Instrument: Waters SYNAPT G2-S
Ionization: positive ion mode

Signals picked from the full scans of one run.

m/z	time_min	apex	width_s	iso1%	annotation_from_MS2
780.7055	15.70	1.5e3	20	34
324.9857	15.70	1.5e3	69	-
827.6474	15.70	1.4e3	25	82
787.6055	15.70	1.3e3	37	-
355.0689	15.76	1.0e4	236	36
808.7371	15.76	3.4e3	28	72
815.6459	15.76	3.2e3	20	44
841.6628	15.76	3.0e3	24	22
794.7160	15.76	2.7e3	25	55
834.7489	15.76	2.6e3	24	-
820.7331	15.76	2.4e3	24	-
429.0870	15.76	2.4e3	223	46
789.6298	15.76	2.2e3	32	62
768.7016	15.76	2.0e3	28	47
842.6632	15.76	1.5e3	20	-
846.7512	15.76	1.5e3	28	70
400.9831	15.76	1.3e3	167	-
327.9649	15.76	1.2e3	60	-
806.7184	15.76	1.2e3	24	77
817.6628	15.82	5.3e3	28	44
843.6781	15.82	5.0e3	28	19
829.6658	15.82	2.9e3	28	56
844.6786	15.82	2.7e3	20	-
782.7184	15.82	2.7e3	25	59
835.7504	15.82	2.3e3	28	-
268.9778	15.82	2.2e3	102	-
827.7017	15.82	1.7e3	24	39
342.0170	15.82	1.6e3	97	-
796.7330	15.90	6.1e3	24	46
822.7493	15.90	5.5e3	24	60
848.7654	15.90	4.5e3	24	83	TG 50:2, C53H98O6 [M+NH4]+
416.0356	15.90	2.4e3	167	-
801.6830	15.90	2.1e3	20	29
815.7074	15.90	1.5e3	28	61
827.7106	15.90	1.4e3	25	-
810.7481	15.95	5.3e3	25	50
831.6782	15.95	5.0e3	28	46
836.7630	15.95	3.3e3	25	84
823.7464	15.95	2.7e3	33	-
357.0669	15.95	2.2e3	223	25
551.5011	15.95	2.1e3	28	39
343.9917	15.95	1.9e3	187	35
209.0114	15.95	1.3e3	106	-
824.7643	16.03	6.3e3	28	60
845.6945	16.03	5.5e3	32	48
326.9649	16.03	3.2e3	94	-
266.9985	16.03	2.9e3	142	-
829.7215	16.03	2.1e3	25	21
846.6889	16.03	1.3e3	49	67
838.7854	16.09	3.0e3	28	60
838.7745	16.17	3.0e3	40	60
801.2498	16.17	1.9e3	24	-
722.5023	16.23	1.4e3	77	-
209.1655	16.37	1.8e3	74	-
207.0323	16.43	2.5e3	219	-
297.0453	16.43	2.0e3	184	-
357.0116	16.51	2.4e3	154	-
283.0485	16.57	1.4e3	117	-
550.6263	16.65	5.8e3	154	42
536.1631	16.76	6.4e3	241	52
221.0842	16.76	1.8e3	191	-
503.1049	16.84	1.8e3	199	-
297.2165	16.84	1.2e3	74	-
102.0920	16.84	1.2e3	117	-
539.1611	16.90	1.2e3	101	-
371.0637	16.98	2.1e3	186	-
758.2182	17.12	5.8e4	273	-
760.2171	17.12	3.3e4	284	49
686.1988	17.12	3.0e4	260	-
613.1804	17.12	5.1e3	253	47
133.0862	17.18	1.4e3	268	-
206.1175	17.18	1.3e3	196	-
210.1848	17.18	1.2e3	228	-
685.2009	17.24	3.8e4	260	-
610.1817	17.24	2.7e4	264	58
687.1987	17.32	1.3e4	248	42
763.2148	17.32	3.0e3	126	42
237.1959	17.52	1.4e3	221	-
327.2007	17.52	1.4e3	301	-
684.2000	17.60	6.0e4	256	-
612.1804	17.60	1.2e4	256	-
689.1961	17.60	2.5e3	204	-
759.2189	17.66	4.0e4	273	-
837.2389	17.71	1.9e3	25	-
308.1852	18.13	2.5e3	228	-
209.1642	18.13	1.9e3	109	-
752.2394	18.13	1.2e3	28	-
664.4543	18.19	1.4e3	101	-
710.2021	18.33	1.4e3	142	42
133.0638	18.33	1.4e3	211	-
125.0714	18.33	1.4e3	271	-
219.1870	18.55	1.2e3	85	-
689.2036	18.74	1.3e3	37	55
705.1380	18.94	1.3e3	42	-
752.2311	19.02	1.6e3	271	-
124.0873	19.14	1.3e3	248	-
837.2333	19.28	1.9e3	77	-
707.1276	19.41	1.2e3	142	-
706.1287	19.49	1.4e3	113	-
725.2256	20.44	3.1e3	203	-
752.2418	20.63	1.2e3	60	-
153.0904	20.69	2.2e3	65	-
726.2269	20.77	1.9e3	117	-
804.2406	20.77	1.4e3	214	-
727.2242	20.83	1.6e3	80	44
706.1352	22.38	1.6e3	53	-
613.1738	23.86	1.3e3	41	-
707.1339	24.28	1.7e3	25	-
